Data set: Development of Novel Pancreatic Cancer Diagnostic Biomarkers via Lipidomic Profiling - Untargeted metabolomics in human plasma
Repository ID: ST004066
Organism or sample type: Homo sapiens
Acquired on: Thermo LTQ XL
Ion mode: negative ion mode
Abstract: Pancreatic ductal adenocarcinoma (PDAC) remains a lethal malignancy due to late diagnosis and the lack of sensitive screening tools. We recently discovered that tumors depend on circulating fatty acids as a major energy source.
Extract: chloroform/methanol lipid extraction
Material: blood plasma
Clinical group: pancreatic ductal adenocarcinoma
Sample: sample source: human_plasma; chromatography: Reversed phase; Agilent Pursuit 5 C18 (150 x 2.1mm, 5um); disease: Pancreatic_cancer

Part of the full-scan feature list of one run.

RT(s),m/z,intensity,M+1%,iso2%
252,297.242,3.0e5,-,-
252,478.292,1.4e5,-,-
252,325.274,8.9e4,-,-
252,339.289,8.0e4,-,-
252,215.165,7.7e4,-,-
254,301.216,2.4e5,-,-
255,389.245,1.2e5,-,-
255,269.211,6.6e4,-,-
255,271.227,8.2e5,19,-
255,313.238,6.2e4,-,-
257,277.216,1.0e5,-,-
257,314.277,5.9e4,-,-
258,180.973,8.3e4,-,-
259,436.282,8.9e4,-,-
261,465.339,1.0e5,-,-
262,102.957,6.7e4,-,-
266,395.219,1.1e5,-,-
266,283.242,1.0e5,-,-
266,327.232,1.8e6,24,-
266,363.208,6.9e5,23,31
268,659.547,1.2e5,-,-
268,243.195,6.5e4,-,-
270,303.232,8.7e5,21,-
270,479.355,1.2e5,-,-
271,349.261,1.6e6,20,31
272,359.290,7.2e5,20,-
272,391.261,3.0e5,-,-
273,279.232,1.5e6,20,-
273,315.209,2.6e5,-,-
274,327.290,5.1e5,-,-
274,313.273,4.5e5,-,-
274,299.258,4.0e5,-,-
275,480.308,1.9e5,-,-
275,329.248,4.2e5,-,-
276,568.359,5.3e5,27,-
278,229.180,9.0e4,-,-
278,465.303,5.9e5,28,-
278,257.211,8.4e4,-,-
278,187.126,8.2e4,-,-
278,201.149,8.1e4,-,-
278,243.196,7.9e4,-,-
278,215.164,6.3e4,-,-
279,173.118,1.3e5,-,-
282,243.187,7.1e4,-,-
282,187.097,7.2e4,-,-
285,299.258,3.4e5,19,-
287,596.332,1.5e5,-,-
288,297.243,1.8e5,-,-
288,255.232,6.0e5,-,-
288,301.238,1.5e5,-,-
288,356.324,1.2e5,-,-
289,271.227,9.7e4,-,-
289,328.293,9.4e4,-,-
290,325.274,2.3e5,-,-
290,339.289,1.4e5,-,-
290,180.973,9.7e4,-,-
292,369.336,4.4e5,-,-
292,353.305,1.7e5,-,-
292,367.321,1.5e5,-,-
293,327.253,8.7e5,20,-
293,331.263,6.1e5,-,-
293,341.305,5.2e5,22,-
293,355.320,5.1e5,-,-
293,563.502,2.6e5,-,-
293,383.351,2.5e5,-,-
293,381.336,1.6e5,-,-
293,281.248,5.0e6,19,-
293,395.352,1.1e5,-,-
294,112.985,5.2e5,-,-
295,317.224,3.4e5,-,-
295,397.367,2.1e5,-,-
295,180.973,9.6e4,-,-
295,334.251,1.3e5,-,-
296,393.276,1.2e5,-,-
298,229.180,9.3e4,-,-
298,187.097,8.0e4,-,-
298,271.227,8.7e4,-,-
301,377.293,2.1e6,21,32
301,387.321,6.0e5,18,-
301,404.311,2.1e5,-,-
303,564.342,2.6e5,32,-
303,346.176,2.4e5,-,-
305,243.196,6.8e4,-,-
307,187.097,7.1e4,-,-
312,187.103,7.1e4,-,-
313,187.133,1.1e5,-,-
314,173.118,1.8e5,-,-
314,243.190,8.4e4,-,-
314,229.176,9.6e4,-,-
314,201.149,9.2e4,-,-
314,215.164,7.6e4,-,-
314,159.102,6.2e4,-,-
314,145.087,6.1e4,-,-
315,250.144,7.3e4,-,-
318,293.174,4.8e4,-,-
320,409.367,7.9e4,-,-
321,283.263,6.3e5,19,-
321,397.367,2.2e5,-,-
321,411.383,1.8e5,-,-
321,329.268,1.5e5,-,-
321,319.240,8.7e4,-,-
322,381.336,9.7e4,-,-
322,367.258,8.9e4,-,-
322,425.398,8.0e4,-,-
322,395.352,7.9e4,-,-
323,372.302,1.5e5,-,-
324,353.305,3.7e5,21,-
324,309.279,2.3e5,-,-
324,313.274,9.7e4,-,-
325,257.211,1.1e5,-,-
325,285.242,1.0e5,-,-
325,299.258,1.0e5,-,-
325,271.227,1.0e5,-,-
325,117.019,8.4e4,-,-
326,215.164,8.2e4,-,-
327,173.118,1.7e5,-,-
327,243.190,1.0e5,-,-
327,243.159,7.8e4,-,-
328,229.174,1.2e5,-,-
328,201.143,1.0e5,-,-
328,201.113,7.0e4,-,-
329,187.097,1.1e5,-,-
330,187.102,1.1e5,-,-
330,243.166,8.2e4,-,-
330,173.082,6.5e4,-,-
330,215.136,6.4e4,-,-
332,433.344,7.2e4,-,-
333,405.313,9.4e4,-,-
333,447.360,7.7e4,-,-
333,139.007,7.4e4,-,-
333,419.328,7.4e4,-,-
333,165.019,6.3e4,-,-
333,391.297,6.0e4,-,-
333,461.376,5.6e4,-,-
333,191.019,5.2e4,-,-
333,885.547,7.7e4,-,-
344,145.087,3.4e4,-,-
345,187.103,6.6e4,-,-
350,187.097,7.5e4,-,-
350,187.126,6.0e4,-,-
351,215.128,5.2e4,-,-
351,229.144,4.8e4,-,-
351,243.166,6.7e4,-,-
351,381.336,5.7e4,-,-
351,201.113,5.3e4,-,-
353,187.102,8.0e4,-,-
353,117.019,4.7e4,-,-
353,425.398,4.5e4,-,-
353,327.289,4.5e4,-,-
353,229.176,8.2e4,-,-
353,243.196,6.8e4,-,-
357,173.082,5.5e4,-,-
357,215.164,5.4e4,-,-
357,215.136,4.4e4,-,-
357,229.172,7.3e4,-,-
357,257.211,7.2e4,-,-
357,293.175,4.0e4,-,-
357,341.305,3.6e4,-,-
358,719.584,4.7e4,-,-
362,215.128,3.6e4,-,-
364,271.227,5.4e4,-,-
364,201.149,6.8e4,-,-
366,719.531,6.4e4,-,-
367,643.552,6.5e4,-,-
367,215.160,5.8e4,-,-
372,745.547,1.0e5,42,-
376,187.133,8.1e4,-,-
376,138.019,2.9e4,-,-
378,355.320,3.0e4,-,-
384,139.007,2.4e4,-,-
387,212.978,2.6e4,-,-
387,187.130,8.1e4,-,-
387,257.211,7.0e4,-,-
387,102.957,3.3e4,-,-
389,180.973,4.7e4,-,-
389,248.960,3.0e4,-,-
393,201.149,7.4e4,-,-
394,173.118,1.4e5,-,-
394,159.102,5.3e4,-,-
394,131.071,3.2e4,-,-
395,145.087,5.8e4,-,-
396,824.541,5.5e4,46,-
397,138.019,3.3e4,-,-
400,168.989,2.0e4,-,-
406,91.004,2.8e4,-,-
406,737.534,1.5e4,-,-
407,747.562,3.1e5,43,11
407,395.388,8.8e3,-,-
414,850.557,6.8e4,49,-
414,239.066,1.6e4,-,-
417,773.579,1.8e4,-,-
418,187.133,3.4e4,-,-
418,187.106,1.9e4,-,-
418,313.273,1.5e4,-,-
418,103.040,1.2e4,-,-
420,582.508,2.4e4,-,-
422,826.556,1.0e5,46,13
425,250.144,1.2e5,15,-
431,802.556,1.5e5,44,11
440,173.118,9.4e4,-,-
440,159.102,3.7e4,-,-
440,138.019,2.8e4,-,-
440,131.071,2.2e4,-,-
440,828.572,1.9e4,-,-
442,187.133,5.3e4,-,-
442,229.180,4.5e4,-,-
442,187.097,2.5e4,-,-
444,293.175,2.0e4,-,-
445,243.159,2.7e4,-,-
447,722.509,6.4e4,49,-
448,367.357,2.7e4,-,-
450,395.388,5.7e4,-,-
450,409.403,4.6e4,-,-
450,423.419,4.6e4,-,-
450,828.572,3.3e4,-,-
450,437.435,3.2e4,-,-
450,451.450,2.5e4,-,-
452,112.985,9.9e5,2,-
452,355.320,2.7e4,-,-
452,381.372,5.3e4,-,-
452,748.525,5.1e4,44,-
452,313.274,3.0e4,-,-
454,369.336,2.4e4,-,-
454,129.975,4.4e4,-,-
454,271.227,3.7e4,-,-
454,102.957,3.2e4,-,-
454,327.289,3.0e4,-,-
454,341.305,2.9e4,-,-
455,299.258,3.8e4,-,-
456,180.973,4.0e4,-,-
456,285.242,3.7e4,-,-
456,157.011,3.1e4,-,-
456,248.960,2.6e4,-,-
456,139.007,2.5e4,-,-
459,201.149,5.3e4,-,-
459,215.159,3.9e4,-,-
459,243.191,3.9e4,-,-
459,187.097,2.7e4,-,-
460,187.133,5.2e4,-,-
463,775.593,5.5e4,42,-
467,778.556,1.7e4,-,-
473,804.573,1.1e5,46,12
479,250.144,1.2e5,15,-
482,239.066,1.8e4,-,-
483,854.587,4.7e4,54,-
485,243.196,3.1e4,-,-
488,187.133,4.5e4,-,-
494,830.588,7.3e4,48,-
496,243.196,2.9e4,-,-
504,215.164,4.5e4,-,-
507,215.160,4.5e4,-,-
507,299.258,3.7e4,-,-
520,173.118,1.4e5,-,-
520,187.133,8.5e4,-,-
520,145.087,6.0e4,-,-
520,159.102,5.9e4,-,-
520,243.196,5.6e4,-,-
520,215.164,5.3e4,-,-
520,138.019,3.2e4,-,-
520,131.071,3.1e4,-,-
520,168.989,2.2e4,-,-
521,201.113,2.0e4,-,-
528,102.957,3.0e4,-,-
528,248.959,2.4e4,-,-
530,139.007,2.0e4,-,-
530,180.973,3.6e4,-,-
533,201.149,6.8e4,-,-
537,341.305,2.4e4,-,-
537,168.989,2.3e4,-,-
539,803.625,2.9e4,-,-
543,243.191,4.9e4,-,-
543,355.320,2.0e4,-,-
549,829.640,2.0e4,-,-
550,251.147,1.3e4,-,-
552,239.066,1.5e4,-,-
553,855.656,3.7e4,52,-
563,215.160,4.7e4,-,-
563,293.175,2.8e4,-,-
565,187.133,7.3e4,-,-
571,229.180,7.0e4,-,-
571,327.289,2.7e4,-,-
572,212.978,2.9e4,-,-
572,243.160,2.8e4,-,-
572,341.305,2.5e4,-,-
572,201.113,2.4e4,-,-
576,680.572,2.6e4,-,-
580,215.160,4.8e4,-,-
587,341.305,2.1e4,-,-
591,187.130,6.5e4,-,-
591,243.159,2.7e4,-,-
591,187.097,3.9e4,-,-
600,271.227,4.3e4,-,-
601,215.160,4.3e4,-,-
601,285.242,4.1e4,-,-
601,341.305,2.3e4,-,-
606,243.160,2.4e4,-,-
611,112.985,3.3e5,-,-
611,243.191,5.5e4,-,-
611,139.007,3.2e4,-,-
613,174.956,3.2e4,-,-
613,180.972,7.3e4,-,-
613,248.960,5.2e4,-,-
613,129.976,4.3e4,-,-
616,102.957,5.7e4,-,-
630,831.656,2.4e4,-,-
633,857.671,4.4e4,55,-
641,341.305,1.9e4,-,-
643,243.191,4.6e4,-,-
643,159.070,3.4e4,-,-
644,187.133,6.1e4,-,-
644,131.071,2.0e4,-,-
648,215.160,4.1e4,-,-
649,293.175,2.3e4,-,-
655,243.196,4.1e4,-,-
655,187.107,2.9e4,-,-
660,682.588,5.8e4,56,-
660,692.616,4.2e4,-,-
660,656.572,3.9e4,-,-
660,666.601,2.9e4,-,-
668,187.097,3.0e4,-,-
684,104.954,2.2e4,-,-
686,243.191,5.2e4,-,-
686,215.164,4.3e4,-,-
686,238.931,2.4e4,-,-
691,158.978,3.2e4,-,-
691,293.175,2.6e4,-,-
691,327.289,2.5e4,-,-
693,187.133,5.6e4,-,-
696,187.097,3.9e4,-,-
697,187.130,6.3e4,-,-
707,159.102,3.2e4,-,-
718,670.589,4.3e4,-,-
723,158.997,4.0e4,-,-
723,159.102,3.0e4,-,-
729,316.947,2.3e4,-,-
730,159.063,2.5e4,-,-
730,168.989,2.2e4,-,-
730,170.944,2.1e4,-,-
741,104.954,2.4e4,-,-
742,119.947,2.0e4,-,-
743,158.997,3.2e4,-,-
743,212.979,2.7e4,-,-
744,238.931,2.9e4,-,-
761,187.133,6.6e4,-,-
761,187.097,3.9e4,-,-
761,159.077,3.7e4,-,-
761,313.274,3.1e4,-,-
761,293.175,3.1e4,-,-
761,327.289,3.1e4,-,-
762,243.191,5.3e4,-,-
762,257.211,5.1e4,-,-
770,158.998,3.6e4,-,-
770,159.102,3.2e4,-,-
771,215.160,4.6e4,-,-
790,684.604,9.5e4,41,-
790,694.632,4.0e4,-,-
790,711.623,2.8e4,-,-
798,159.011,3.9e4,-,-
809,159.004,3.2e4,-,-
824,313.274,2.6e4,-,-
831,316.947,2.8e4,-,-
838,159.012,4.0e4,-,-
850,159.013,3.7e4,-,-
868,316.947,2.4e4,-,-
869,159.012,3.6e4,-,-
873,299.258,3.0e4,-,-
876,212.979,3.1e4,-,-
878,159.012,3.9e4,-,-
903,316.946,2.2e4,-,-
921,316.947,2.2e4,-,-
932,226.965,2.9e4,-,-
935,316.947,2.4e4,-,-
943,242.943,2.2e4,-,-
969,159.011,3.9e4,-,-
979,313.274,2.3e4,-,-
986,159.014,3.6e4,-,-
989,299.258,3.0e4,-,-
990,212.979,2.6e4,-,-
995,159.011,4.1e4,-,-
1000,243.196,4.2e4,-,-
1000,313.274,2.6e4,-,-
1001,138.019,2.9e4,-,-
1021,139.007,5.0e4,-,-
1028,146.966,1.3e5,-,-
1028,61.988,2.5e4,-,-
1028,119.947,7.5e4,-,-
1033,121.944,2.7e4,-,-
1038,94.925,3.3e4,-,-
1038,187.133,3.7e4,-,-
1048,316.947,1.4e5,-,-
1048,104.954,8.3e4,-,-
1049,248.960,2.8e5,-,-
1049,238.931,1.4e5,-,-
1049,170.944,9.3e4,-,-
1049,306.918,7.9e4,-,-
1049,180.973,3.2e5,-,-
1049,294.952,1.2e5,-,-
1049,310.930,1.1e5,-,-
1049,362.939,7.7e4,-,-
1049,300.901,5.6e4,-,-
